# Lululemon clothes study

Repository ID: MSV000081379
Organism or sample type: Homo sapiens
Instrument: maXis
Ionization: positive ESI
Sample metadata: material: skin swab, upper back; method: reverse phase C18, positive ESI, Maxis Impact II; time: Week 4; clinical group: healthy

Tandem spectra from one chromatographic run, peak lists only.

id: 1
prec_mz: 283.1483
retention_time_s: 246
mz: [95.0602, 95.0912, 97.0294, 158.0497, 198.0730, 219.0969, 219.2001, 221.1148, 221.1415, 221.1859, 242.2894, 246.0985, 264.1633, 265.1927, 265.2747, 266.1902, 267.1593, 271.0698, 274.1342, 275.0781, 276.1592, 283.1519]
intensity: [278, 148, 160, 204, 197, 191, 160, 142, 173, 154, 136, 160, 197, 370, 185, 160, 160, 166, 166, 191, 240, 999]

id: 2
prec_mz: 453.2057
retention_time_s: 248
mz: [121.0398, 137.0978, 223.0943, 225.0738, 251.1214, 254.0690, 271.0927, 271.1746, 277.1859, 279.1635, 309.1687, 337.1689, 374.1923, 388.2008, 391.2122, 393.2261, 419.2665, 424.1248, 433.2531, 451.2674, 451.3387, 453.2102]
intensity: [154, 108, 100, 116, 187, 89, 97, 92, 87, 89, 144, 87, 106, 95, 89, 87, 89, 87, 195, 999, 103, 953]

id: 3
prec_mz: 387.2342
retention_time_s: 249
mz: [105.0652, 125.0939, 143.1114, 156.1103, 181.0529, 184.0719, 193.1542, 227.1430, 231.1766, 246.1328, 250.1765, 258.2284, 259.0932, 263.0800, 265.0735, 279.1157, 293.1791, 342.1199, 369.1304, 380.7116, 385.2581, 387.2343]
intensity: [165, 174, 165, 165, 259, 155, 264, 174, 160, 155, 165, 189, 155, 306, 179, 155, 174, 160, 245, 155, 212, 999]

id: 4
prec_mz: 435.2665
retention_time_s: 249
mz: [129.0694, 156.0829, 209.1142, 212.0967, 223.1449, 233.1499, 249.1161, 265.0995, 273.1854, 284.1252, 306.0045, 319.1010, 319.1466, 335.1848, 361.1764, 372.2917, 409.2309, 415.2271, 418.2623, 419.2349, 433.2168, 433.2575]
intensity: [514, 430, 472, 555, 444, 514, 472, 444, 458, 486, 458, 555, 805, 750, 527, 750, 527, 652, 625, 444, 527, 999]

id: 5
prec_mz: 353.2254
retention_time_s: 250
mz: [93.0688, 97.0725, 123.0396, 126.0197, 139.0729, 139.1175, 167.1062, 183.1005, 191.0399, 195.1076, 207.1404, 236.1140, 252.1269, 266.0861, 280.1813, 306.1299, 315.2110, 333.1721, 333.2033, 338.1935, 351.2151, 353.2299]
intensity: [55, 48, 50, 74, 54, 54, 54, 57, 50, 55, 52, 55, 78, 55, 54, 55, 50, 55, 65, 74, 185, 999]

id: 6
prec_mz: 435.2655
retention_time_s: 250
mz: [83.0506, 150.1005, 151.1172, 191.0659, 279.1156, 291.1881, 294.1448, 312.1418, 319.1472, 323.1227, 363.2102, 373.2259, 386.7229, 387.1169, 391.2201, 411.6920, 416.2584, 417.2639, 433.1666, 433.2215, 433.2472, 435.2694]
intensity: [162, 128, 120, 132, 179, 179, 124, 132, 166, 158, 166, 171, 132, 171, 124, 137, 149, 184, 171, 226, 256, 999]

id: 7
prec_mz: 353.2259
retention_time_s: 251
mz: [86.1035, 151.0853, 153.0894, 163.0761, 181.1204, 191.0564, 205.1218, 210.1233, 266.1282, 267.1428, 269.0471, 299.0836, 309.1407, 333.1038, 335.1873, 336.1785, 337.1578, 337.1970, 339.1426, 351.2121, 351.6929, 353.2293]
intensity: [107, 100, 111, 159, 90, 97, 104, 104, 124, 107, 97, 90, 93, 93, 152, 100, 100, 121, 93, 194, 93, 999]

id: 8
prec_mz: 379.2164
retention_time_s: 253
mz: [97.0665, 101.0582, 121.0422, 139.0469, 139.0704, 186.1118, 188.0977, 190.1517, 214.1146, 216.0416, 229.0888, 246.1543, 267.1426, 279.1519, 343.2071, 351.1961, 359.2295, 361.2167, 362.2324, 363.2174, 365.1671, 379.2211]
intensity: [192, 185, 483, 331, 212, 192, 232, 225, 205, 192, 192, 245, 192, 192, 218, 318, 199, 913, 218, 258, 225, 999]

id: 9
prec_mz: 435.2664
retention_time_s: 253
mz: [111.0325, 127.0769, 156.0791, 180.0946, 193.0903, 208.0699, 233.1091, 251.1599, 265.1413, 267.1696, 275.1140, 294.1513, 312.1098, 313.2147, 329.1969, 335.1129, 370.0084, 417.2627, 419.2372, 433.2249, 433.2561, 435.2709]
intensity: [74, 72, 76, 74, 76, 72, 80, 89, 87, 74, 72, 72, 76, 85, 83, 74, 83, 136, 74, 168, 168, 999]

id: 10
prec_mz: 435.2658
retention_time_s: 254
mz: [101.0621, 119.0474, 133.0289, 139.0820, 173.1185, 181.0481, 189.1614, 195.1377, 201.1308, 202.0809, 209.0536, 219.0550, 229.0614, 288.1636, 318.1404, 321.1704, 352.1592, 377.2177, 418.2629, 419.2387, 433.2164, 435.2671]
intensity: [121, 132, 114, 121, 111, 166, 111, 108, 132, 121, 108, 121, 111, 125, 114, 121, 111, 173, 142, 111, 232, 999]

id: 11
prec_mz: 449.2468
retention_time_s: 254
mz: [123.0462, 123.1188, 144.1103, 175.0366, 189.1121, 207.0138, 233.0784, 239.1588, 259.1516, 265.1507, 273.1254, 281.1215, 309.1716, 332.0934, 333.1664, 335.1927, 402.7415, 413.2223, 429.2533, 431.2396, 447.2375, 449.2484]
intensity: [194, 184, 178, 240, 260, 189, 290, 189, 265, 199, 204, 178, 178, 178, 184, 194, 245, 184, 240, 265, 219, 999]

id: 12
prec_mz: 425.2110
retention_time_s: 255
mz: [105.0711, 155.0567, 209.1511, 216.2287, 219.0933, 248.1232, 258.1925, 263.1149, 287.1132, 291.1020, 337.1607, 369.2155, 372.2600, 381.1372, 386.1818, 394.1987, 404.1776, 408.0543, 413.1793, 423.2361, 423.2601, 425.2146]
intensity: [282, 221, 268, 221, 201, 181, 188, 215, 228, 235, 208, 309, 221, 194, 208, 181, 208, 181, 208, 349, 215, 999]

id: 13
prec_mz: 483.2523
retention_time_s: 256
mz: [84.0808, 172.0356, 173.0898, 175.0341, 189.1122, 228.1342, 229.1037, 236.0922, 242.1184, 261.0357, 265.1441, 267.1559, 268.1635, 283.0884, 311.2237, 321.1635, 367.6599, 415.2264, 419.7797, 481.2021, 481.2397, 481.2748]
intensity: [102, 124, 109, 102, 128, 118, 102, 115, 124, 102, 147, 999, 166, 166, 112, 137, 105, 105, 105, 105, 431, 201]

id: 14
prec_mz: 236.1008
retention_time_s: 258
mz: [107.0669, 107.0834, 113.0668, 123.1566, 125.0930, 133.0108, 135.0843, 143.1059, 151.0584, 164.9967, 167.0392, 189.1043, 190.1107, 193.0490, 199.1366, 209.0471, 211.0567, 217.1429, 218.1494, 227.0566, 233.0820, 236.0995]
intensity: [247, 444, 333, 296, 407, 296, 382, 382, 333, 271, 345, 395, 345, 382, 296, 666, 370, 814, 321, 999, 308, 395]

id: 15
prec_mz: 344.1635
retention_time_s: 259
mz: [99.0821, 107.0793, 111.0410, 117.8945, 125.1002, 153.0869, 163.0753, 174.0754, 196.1074, 217.1444, 220.0676, 221.0584, 229.0920, 246.0702, 259.0866, 261.0457, 294.9342, 315.1537, 326.1798, 328.2079, 342.1547, 342.1861]
intensity: [195, 188, 175, 182, 201, 227, 246, 999, 175, 415, 195, 234, 279, 175, 188, 195, 214, 227, 182, 227, 324, 240]

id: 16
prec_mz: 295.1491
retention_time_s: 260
mz: [121.0988, 145.0971, 148.0869, 165.0989, 165.1322, 187.0885, 188.1223, 204.0961, 205.0811, 217.0292, 240.1302, 245.0725, 259.2050, 260.1462, 261.1581, 261.1945, 277.1456, 277.2122, 278.2177, 279.1056, 293.1400, 295.1521]
intensity: [85, 105, 88, 132, 119, 115, 91, 75, 88, 95, 105, 81, 95, 85, 81, 81, 85, 122, 91, 91, 78, 999]

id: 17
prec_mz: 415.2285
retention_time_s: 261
mz: [95.0852, 123.0791, 125.0944, 165.0936, 171.0976, 181.0525, 199.0435, 208.1099, 227.1231, 228.1148, 257.1304, 260.1483, 264.1335, 301.1046, 301.1461, 319.1892, 349.1759, 369.0931, 378.2512, 399.2330, 413.2365, 415.2232]
intensity: [362, 293, 517, 284, 301, 353, 388, 267, 482, 319, 267, 405, 267, 310, 276, 267, 362, 362, 284, 293, 698, 999]

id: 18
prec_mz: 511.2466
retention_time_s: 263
mz: [99.0424, 123.1234, 127.1151, 131.0793, 151.0412, 169.0838, 241.1033, 253.1459, 263.1057, 267.1211, 281.1686, 301.1673, 320.1902, 324.1450, 345.2207, 359.6586, 363.1758, 421.1930, 442.2489, 509.2798, 509.3074, 511.2529]
intensity: [60, 62, 54, 59, 59, 54, 60, 75, 62, 171, 87, 55, 62, 57, 62, 67, 60, 92, 60, 117, 147, 999]

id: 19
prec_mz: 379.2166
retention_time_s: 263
mz: [95.0076, 100.1096, 121.0387, 121.1025, 127.1129, 149.0944, 160.0889, 177.1274, 205.1188, 213.0417, 227.1458, 231.1825, 245.0576, 299.0697, 331.2199, 343.1075, 361.2048, 361.2256, 363.1682, 377.1910, 377.7057, 379.2165]
intensity: [151, 180, 296, 168, 157, 203, 168, 151, 163, 168, 180, 256, 192, 163, 151, 157, 215, 383, 157, 157, 180, 999]

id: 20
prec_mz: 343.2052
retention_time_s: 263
mz: [105.0316, 142.1117, 149.1357, 151.0755, 163.0735, 169.0812, 187.1239, 199.0915, 205.0447, 215.0564, 233.1913, 235.0715, 247.1083, 249.0656, 263.1929, 297.1579, 307.1922, 313.1028, 314.0868, 327.1767, 334.1913, 343.2081]
intensity: [117, 102, 113, 117, 169, 124, 134, 99, 102, 102, 120, 117, 117, 131, 99, 99, 120, 124, 159, 109, 120, 999]

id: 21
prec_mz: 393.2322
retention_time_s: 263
mz: [95.0833, 109.0667, 133.1008, 139.0535, 141.0147, 159.1002, 161.0945, 213.1099, 220.8008, 233.1131, 249.0970, 254.1037, 283.1289, 291.1568, 298.1440, 310.2024, 314.0585, 355.2271, 375.1996, 391.2114, 391.2456, 393.2339]
intensity: [198, 198, 234, 347, 269, 241, 205, 241, 241, 220, 220, 248, 269, 227, 262, 241, 213, 213, 248, 503, 418, 999]

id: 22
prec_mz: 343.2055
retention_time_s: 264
mz: [99.0505, 107.0835, 109.1041, 113.0605, 121.1012, 139.0706, 161.0506, 163.0711, 183.0790, 225.0798, 230.0426, 239.1255, 249.1539, 258.1837, 269.1257, 286.1531, 291.1980, 293.2133, 321.1070, 333.1622, 341.2123, 343.2089]
intensity: [81, 79, 76, 87, 87, 84, 90, 90, 92, 81, 90, 76, 92, 98, 81, 114, 81, 81, 79, 95, 98, 999]

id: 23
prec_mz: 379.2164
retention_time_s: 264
mz: [95.0896, 101.0244, 121.0369, 149.0143, 155.0720, 161.0607, 177.1539, 182.1291, 184.0963, 201.1257, 209.0595, 213.0986, 227.1341, 233.0821, 249.1099, 257.1192, 265.0866, 345.2174, 361.2162, 362.1664, 364.2625, 377.2263]
intensity: [283, 308, 999, 308, 258, 358, 275, 300, 266, 283, 258, 308, 283, 266, 258, 241, 241, 241, 441, 266, 275, 233]

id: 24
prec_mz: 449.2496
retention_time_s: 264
mz: [121.0386, 133.0614, 135.0790, 139.0486, 166.0575, 171.1028, 183.0992, 249.1432, 265.1093, 276.1625, 277.1197, 295.1164, 307.1667, 363.1458, 371.1783, 377.3038, 380.2533, 386.1789, 392.2450, 411.2599, 433.2647, 447.2359]
intensity: [455, 676, 529, 558, 999, 455, 661, 470, 500, 485, 500, 440, 440, 440, 485, 470, 720, 440, 514, 587, 720, 999]

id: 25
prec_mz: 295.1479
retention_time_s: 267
mz: [97.1057, 121.0396, 173.1370, 208.0899, 213.1621, 215.1642, 222.0600, 235.1201, 250.1823, 251.1629, 254.1384, 263.0763, 264.1498, 265.0828, 277.0992, 277.1376, 277.2193, 281.0816, 284.1516, 285.0789, 293.1715, 295.1516]
intensity: [86, 76, 81, 84, 69, 59, 69, 66, 69, 69, 74, 62, 79, 62, 74, 79, 74, 71, 86, 71, 76, 999]

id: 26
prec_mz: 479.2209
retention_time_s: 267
mz: [121.1009, 139.0491, 175.0736, 175.1421, 177.1667, 195.1295, 199.9324, 235.0974, 243.1390, 249.1045, 259.1760, 291.1667, 293.1001, 378.1351, 400.6543, 412.1965, 415.1980, 443.2920, 477.2480, 477.2713, 477.3118, 479.2246]
intensity: [136, 189, 141, 150, 158, 141, 136, 176, 141, 180, 158, 150, 150, 224, 154, 198, 145, 145, 172, 172, 299, 999]

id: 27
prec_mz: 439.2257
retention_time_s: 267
mz: [125.0934, 135.0857, 159.0775, 179.0804, 183.1272, 213.1185, 222.0867, 247.0955, 248.1265, 253.1140, 277.1556, 281.2018, 282.1878, 325.1659, 329.1534, 337.2085, 381.6985, 392.2008, 423.2755, 437.2145, 437.2621, 439.2277]
intensity: [233, 219, 253, 246, 226, 240, 233, 219, 219, 226, 260, 280, 308, 240, 219, 226, 233, 226, 267, 643, 465, 999]

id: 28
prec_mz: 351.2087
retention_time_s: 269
mz: [81.0639, 109.0666, 123.1299, 178.0505, 181.1169, 189.0520, 218.0835, 235.1628, 259.1023, 259.1472, 263.0763, 263.1021, 267.1554, 300.1794, 305.6731, 313.2188, 315.1956, 333.1724, 335.2002, 340.6952, 349.1935, 351.2132]
intensity: [142, 97, 105, 97, 123, 116, 94, 112, 142, 101, 97, 123, 112, 123, 101, 105, 109, 161, 120, 97, 232, 999]

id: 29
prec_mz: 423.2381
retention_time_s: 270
mz: [95.0814, 120.9872, 125.0958, 131.0839, 167.1075, 169.0994, 175.0949, 175.1124, 191.1417, 193.1182, 202.0700, 244.1060, 249.1870, 265.1115, 267.1298, 339.1243, 358.1572, 405.2364, 421.1722, 421.2562, 421.2923, 423.2428]
intensity: [180, 203, 174, 180, 232, 197, 174, 197, 215, 250, 197, 186, 180, 197, 215, 180, 203, 244, 256, 715, 523, 999]

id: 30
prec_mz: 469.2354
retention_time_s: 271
mz: [99.0424, 113.0583, 211.0915, 225.1088, 261.1581, 265.0941, 265.1008, 267.1158, 281.1341, 297.1579, 299.1505, 335.2296, 336.1893, 349.1912, 356.1511, 370.2039, 396.1986, 451.2252, 458.2766, 466.2531, 467.2645, 469.2396]
intensity: [75, 97, 119, 131, 82, 85, 77, 138, 198, 75, 73, 73, 77, 85, 73, 73, 82, 75, 73, 73, 191, 999]

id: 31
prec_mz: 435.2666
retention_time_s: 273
mz: [117.0720, 133.1071, 139.1103, 163.0709, 169.0630, 187.1266, 200.1156, 209.0823, 233.0818, 263.1249, 277.1392, 277.1823, 293.1617, 353.1806, 353.2293, 399.2686, 400.2454, 416.2377, 417.2296, 433.2185, 433.2584, 435.2715]
intensity: [74, 57, 57, 57, 62, 60, 78, 64, 64, 76, 64, 59, 59, 68, 59, 59, 60, 60, 76, 84, 78, 999]

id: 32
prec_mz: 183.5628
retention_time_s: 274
mz: [100.9903, 113.0620, 124.9973, 137.0978, 143.0013, 143.1226, 145.0206, 146.9962, 161.0126, 162.9008, 163.0355, 165.0275, 172.0569, 172.1221, 179.0220, 180.0281, 181.0421, 181.0617, 182.0532]
intensity: [352, 328, 500, 213, 393, 254, 344, 221, 581, 213, 188, 147, 999, 213, 532, 115, 172, 860, 287]

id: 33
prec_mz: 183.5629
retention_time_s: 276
mz: [117.9809, 118.9889, 124.9898, 125.0578, 137.0137, 141.9598, 142.9967, 149.9808, 161.0131, 163.0709, 165.0874, 167.1060, 172.0583, 174.1343, 179.0217, 180.0278, 181.0600, 182.0186, 182.0563]
intensity: [168, 211, 175, 168, 233, 168, 525, 153, 999, 204, 109, 241, 919, 87, 846, 226, 598, 87, 102]

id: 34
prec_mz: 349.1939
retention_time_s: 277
mz: [113.0599, 114.0618, 240.2315, 241.2362, 331.1688, 349.1959]
intensity: [999, 73, 44, 47, 44, 42]

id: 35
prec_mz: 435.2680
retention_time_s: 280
mz: [108.0953, 110.9463, 136.0803, 166.0853, 175.0023, 203.1296, 220.1055, 227.1213, 228.1128, 229.1366, 247.1485, 256.1656, 267.0705, 286.1185, 287.2177, 342.2110, 381.2158, 382.7298, 433.2184, 433.2504, 433.3311, 435.2688]
intensity: [84, 80, 71, 82, 75, 73, 75, 71, 104, 104, 73, 80, 77, 82, 104, 75, 73, 93, 106, 255, 84, 999]

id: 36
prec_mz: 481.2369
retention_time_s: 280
mz: [109.0997, 125.0443, 135.0786, 138.0551, 139.0505, 157.1017, 194.0570, 209.1539, 211.0870, 221.1082, 249.0997, 251.1595, 253.1385, 308.2181, 332.6815, 438.2200, 445.2979, 464.2507, 479.2203, 479.2617, 479.3155, 481.2403]
intensity: [307, 290, 273, 273, 546, 273, 282, 367, 273, 273, 341, 316, 529, 307, 282, 290, 299, 282, 324, 666, 307, 999]

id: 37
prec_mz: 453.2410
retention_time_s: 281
mz: [101.0643, 109.0916, 110.1048, 137.0968, 163.1081, 174.0528, 191.0398, 191.1068, 209.1123, 225.1154, 229.1051, 252.2342, 263.1218, 267.1210, 308.1714, 335.1798, 351.2212, 408.1072, 431.2079, 450.2587, 451.2742, 453.2453]
intensity: [89, 94, 89, 100, 84, 94, 100, 94, 121, 92, 173, 84, 107, 157, 87, 113, 100, 92, 87, 89, 548, 999]

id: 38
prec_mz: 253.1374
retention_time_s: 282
mz: [85.0993, 99.0782, 99.1297, 136.1248, 175.1476, 177.1617, 178.1624, 197.1491, 202.0954, 206.0555, 206.0869, 206.1556, 209.1170, 217.1232, 222.1167, 231.0918, 237.0849, 237.1953, 241.0323, 241.0725, 244.1340, 249.0374]
intensity: [804, 780, 609, 999, 780, 682, 560, 658, 585, 780, 780, 585, 633, 633, 609, 585, 609, 658, 926, 658, 658, 633]

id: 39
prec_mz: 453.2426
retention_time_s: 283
mz: [132.1120, 137.1187, 171.1056, 207.1031, 240.2313, 253.1429, 255.0984, 258.1067, 269.1288, 281.0987, 285.0692, 291.1026, 304.1573, 368.1685, 385.7092, 391.2409, 420.2088, 432.6982, 434.2594, 435.2704, 451.2726, 453.2487]
intensity: [162, 162, 194, 199, 213, 180, 153, 157, 171, 190, 157, 199, 171, 162, 162, 185, 157, 153, 301, 282, 999, 638]

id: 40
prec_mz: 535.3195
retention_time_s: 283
mz: [127.0729, 175.0343, 184.0731, 193.1138, 247.1303, 259.1588, 289.1488, 307.1519, 335.1776, 337.1103, 366.2108, 370.1573, 388.1614, 394.2312, 419.2462, 462.2637, 477.2791, 515.2927, 518.3231, 520.1729, 533.3098, 535.3247]
intensity: [163, 178, 619, 197, 178, 192, 173, 168, 288, 207, 178, 207, 211, 274, 336, 192, 192, 178, 303, 168, 739, 999]

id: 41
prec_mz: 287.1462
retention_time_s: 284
mz: [90.9731, 95.0775, 101.1043, 106.0472, 107.0812, 109.0728, 113.0598, 113.0937, 114.0638, 121.0562, 121.0966, 128.9651, 183.1730, 207.1688, 219.0936, 222.1105, 233.2307, 240.2326, 241.2354, 248.0827, 258.1480, 285.2879]
intensity: [149, 108, 158, 207, 122, 130, 999, 180, 103, 126, 130, 166, 130, 103, 126, 153, 158, 261, 126, 117, 194, 306]

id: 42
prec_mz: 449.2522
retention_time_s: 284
mz: [133.0617, 134.0661, 148.1281, 169.1226, 179.0512, 191.0755, 199.0886, 199.1504, 206.0582, 217.1377, 238.0823, 293.1003, 342.1784, 363.2136, 370.7021, 383.2253, 413.2479, 415.2671, 447.2491, 447.2664, 447.2774, 449.2581]
intensity: [353, 255, 248, 233, 300, 248, 263, 233, 240, 270, 225, 233, 240, 270, 240, 240, 496, 346, 300, 413, 330, 999]

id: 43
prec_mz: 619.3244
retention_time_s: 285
mz: [99.0483, 149.0603, 187.1129, 205.0845, 227.1271, 249.0780, 301.1360, 307.1967, 309.1307, 319.1954, 321.1564, 327.1621, 359.2205, 387.2513, 415.2258, 457.2368, 503.3011, 505.1441, 546.2722, 599.3053, 601.3303, 617.3630]
intensity: [721, 688, 524, 508, 770, 573, 540, 524, 999, 655, 671, 508, 623, 737, 721, 688, 540, 754, 606, 573, 721, 966]

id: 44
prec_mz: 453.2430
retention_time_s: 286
mz: [115.0318, 139.0610, 171.1045, 171.1227, 211.0969, 252.2753, 286.0214, 321.1816, 339.1131, 342.7202, 343.1148, 350.1408, 353.2069, 387.2691, 396.1510, 433.2639, 443.1582, 450.2672, 451.2262, 451.2701, 451.6671, 453.2473]
intensity: [289, 274, 259, 252, 229, 229, 229, 237, 237, 237, 244, 252, 229, 229, 252, 259, 252, 303, 444, 999, 229, 740]

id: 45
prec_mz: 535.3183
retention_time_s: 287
mz: [125.0981, 169.1203, 184.0736, 188.0652, 194.1031, 199.1339, 224.1337, 287.1747, 289.1185, 291.1266, 322.1428, 323.1981, 330.1484, 333.1113, 361.0941, 385.1660, 419.2439, 438.0256, 491.2213, 517.2830, 533.3119, 535.3256]
intensity: [233, 267, 335, 240, 240, 219, 226, 226, 240, 301, 267, 253, 226, 240, 226, 233, 274, 253, 233, 274, 684, 999]

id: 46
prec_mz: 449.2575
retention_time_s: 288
mz: [105.0695, 110.1052, 134.1020, 139.0495, 139.1186, 151.1151, 165.0918, 194.0968, 223.1037, 237.0763, 303.1911, 320.1590, 337.2391, 363.2209, 400.0980, 431.2527, 432.2633, 432.3514, 433.2462, 438.2556, 447.2369, 447.2752]
intensity: [624, 832, 707, 645, 707, 666, 728, 728, 770, 811, 687, 749, 707, 687, 666, 999, 874, 645, 874, 666, 894, 894]

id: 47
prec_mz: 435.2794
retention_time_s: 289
mz: [95.0681, 107.0858, 109.0234, 121.1015, 135.1164, 139.0505, 141.1287, 179.1318, 183.1145, 191.1781, 198.1155, 219.1003, 251.1104, 261.2202, 284.1226, 316.1453, 333.6611, 397.2630, 415.2668, 418.2841, 433.2574, 435.2859]
intensity: [59, 61, 74, 71, 74, 282, 67, 67, 61, 67, 65, 67, 76, 69, 78, 61, 61, 82, 78, 61, 241, 999]

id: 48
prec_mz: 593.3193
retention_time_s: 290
mz: [192.1210, 211.0747, 215.1272, 225.0296, 227.1298, 240.1095, 241.0856, 275.1249, 323.6608, 332.1677, 335.1798, 337.1091, 349.1981, 363.1619, 408.7285, 435.2717, 443.1975, 461.2288, 462.7827, 574.3653, 591.3130, 591.3295]
intensity: [466, 639, 466, 613, 946, 480, 466, 493, 613, 546, 639, 466, 546, 480, 546, 586, 466, 679, 506, 626, 999, 986]

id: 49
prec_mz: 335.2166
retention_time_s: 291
mz: [93.0728, 107.0836, 137.0677, 143.1085, 189.1190, 197.1075, 205.0908, 207.1149, 217.0708, 225.1010, 225.1787, 226.1540, 245.0688, 247.1151, 253.1750, 257.1354, 269.1031, 277.0736, 320.1018, 326.1372, 333.1965, 335.2207]
intensity: [92, 76, 120, 79, 101, 111, 79, 86, 95, 79, 86, 86, 92, 92, 120, 82, 79, 95, 86, 95, 92, 999]

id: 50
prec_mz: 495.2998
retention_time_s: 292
mz: [93.0708, 99.0406, 121.0394, 125.0982, 173.1479, 247.0430, 285.1469, 300.2112, 340.6520, 388.1761, 390.2009, 440.7224, 449.7273, 459.2809, 477.2466, 477.3014, 492.2708, 492.5799, 493.2770, 493.3105, 493.7298, 495.3034]
intensity: [240, 271, 356, 457, 248, 240, 248, 240, 263, 372, 263, 248, 271, 372, 248, 302, 372, 263, 542, 356, 263, 999]

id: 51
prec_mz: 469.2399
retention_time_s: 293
mz: [83.0869, 93.0670, 122.0410, 127.0749, 137.1352, 139.0472, 168.0860, 225.1068, 243.1241, 245.1124, 253.1305, 261.1168, 278.1552, 281.1411, 281.1725, 307.1275, 389.2220, 436.2811, 460.2918, 461.2023, 467.2730, 469.2431]
intensity: [153, 148, 144, 157, 148, 135, 140, 161, 153, 140, 140, 205, 166, 153, 148, 144, 148, 140, 153, 148, 179, 999]

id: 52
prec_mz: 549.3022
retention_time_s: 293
mz: [100.0719, 107.0505, 133.0293, 139.0456, 139.1153, 157.1447, 221.0794, 227.1042, 238.0982, 277.1099, 281.1758, 303.1444, 385.1193, 391.1988, 403.4105, 433.2623, 465.1626, 534.2385, 547.2500, 547.2918, 547.3291, 547.3605]
intensity: [275, 229, 236, 290, 282, 236, 320, 282, 275, 297, 275, 305, 244, 343, 252, 252, 236, 366, 389, 389, 572, 999]

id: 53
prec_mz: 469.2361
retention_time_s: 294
mz: [93.0708, 127.1131, 139.1106, 149.0923, 151.1174, 151.1810, 158.0948, 187.1461, 191.1007, 205.0764, 225.1077, 228.1318, 246.0955, 267.1222, 274.1344, 281.1369, 292.1335, 399.3092, 451.2406, 453.2480, 467.3816, 469.2421]
intensity: [61, 58, 58, 65, 58, 58, 65, 67, 58, 70, 119, 60, 65, 69, 58, 58, 63, 76, 61, 88, 69, 999]

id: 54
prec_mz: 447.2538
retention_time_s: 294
mz: [91.0531, 107.0464, 109.0669, 111.0768, 125.0953, 157.1223, 158.0981, 189.1115, 191.1227, 203.1264, 227.1289, 245.1393, 251.1037, 259.1523, 281.1458, 281.1826, 285.1436, 333.1697, 417.1858, 429.2525, 440.1959, 445.2504]
intensity: [205, 170, 160, 205, 275, 225, 190, 375, 165, 345, 999, 969, 175, 420, 205, 200, 205, 180, 195, 480, 210, 210]

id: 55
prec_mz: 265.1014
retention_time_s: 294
mz: [81.0735, 97.0628, 105.0714, 111.1167, 120.0887, 133.0615, 149.0096, 150.0548, 151.0586, 194.1271, 207.1292, 215.0831, 220.1684, 221.1876, 231.0497, 243.1086, 246.0736, 246.9710, 247.0837, 259.0229, 263.2257, 265.1041]
intensity: [372, 225, 287, 178, 209, 124, 186, 310, 403, 271, 194, 201, 217, 178, 163, 248, 263, 263, 232, 256, 139, 999]

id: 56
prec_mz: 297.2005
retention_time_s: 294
mz: [97.1020, 109.0648, 111.0817, 133.0914, 139.1482, 146.1019, 163.0738, 167.0394, 175.1031, 193.1212, 210.1813, 234.2316, 239.0888, 246.1205, 252.9943, 275.1476, 277.2128, 278.2184, 279.1559, 281.0857, 285.1200, 297.2030]
intensity: [218, 248, 255, 263, 285, 240, 315, 210, 218, 203, 210, 203, 255, 210, 188, 195, 285, 218, 203, 233, 233, 999]

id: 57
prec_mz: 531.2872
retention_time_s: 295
mz: [121.0639, 133.1004, 212.0880, 225.0439, 234.0956, 239.1963, 247.1335, 250.9961, 272.1429, 277.1406, 278.1435, 279.1436, 279.1988, 280.1680, 341.1407, 379.7058, 380.1794, 473.2807, 487.2943, 528.7654, 529.3411, 531.2849]
intensity: [55, 55, 83, 53, 68, 56, 60, 60, 53, 999, 217, 58, 53, 55, 53, 66, 63, 58, 65, 55, 55, 99]

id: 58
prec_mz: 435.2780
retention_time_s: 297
mz: [88.0528, 95.0854, 97.0626, 108.0872, 108.1038, 129.0919, 139.0494, 195.0991, 200.0452, 240.2321, 261.1517, 284.0981, 291.1534, 332.1665, 337.1909, 385.1303, 389.1702, 389.2017, 417.2683, 433.2553, 433.3735, 435.2797]
intensity: [55, 58, 53, 55, 63, 60, 110, 63, 62, 60, 55, 53, 65, 65, 53, 53, 62, 55, 71, 193, 63, 999]

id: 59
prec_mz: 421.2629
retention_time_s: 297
mz: [90.9693, 98.0461, 109.1020, 121.0386, 124.1198, 127.0747, 139.0509, 147.1168, 187.0613, 216.1324, 241.0486, 245.0683, 373.1987, 385.1890, 392.1933, 401.2767, 403.2672, 411.2553, 419.2456, 419.2718, 419.2834, 421.2657]
intensity: [118, 150, 145, 134, 114, 138, 326, 256, 114, 130, 157, 122, 145, 169, 165, 212, 114, 130, 130, 193, 208, 999]

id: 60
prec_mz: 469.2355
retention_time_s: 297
mz: [95.0503, 111.0834, 137.0557, 147.1143, 165.0785, 191.1389, 201.1876, 227.0528, 227.1938, 237.1952, 257.1476, 286.1662, 305.1479, 320.1973, 321.1816, 342.1417, 353.1583, 361.1898, 395.2122, 467.1956, 467.2592, 469.2379]
intensity: [138, 155, 138, 146, 151, 169, 129, 142, 133, 138, 146, 151, 129, 129, 133, 195, 146, 146, 146, 146, 377, 999]
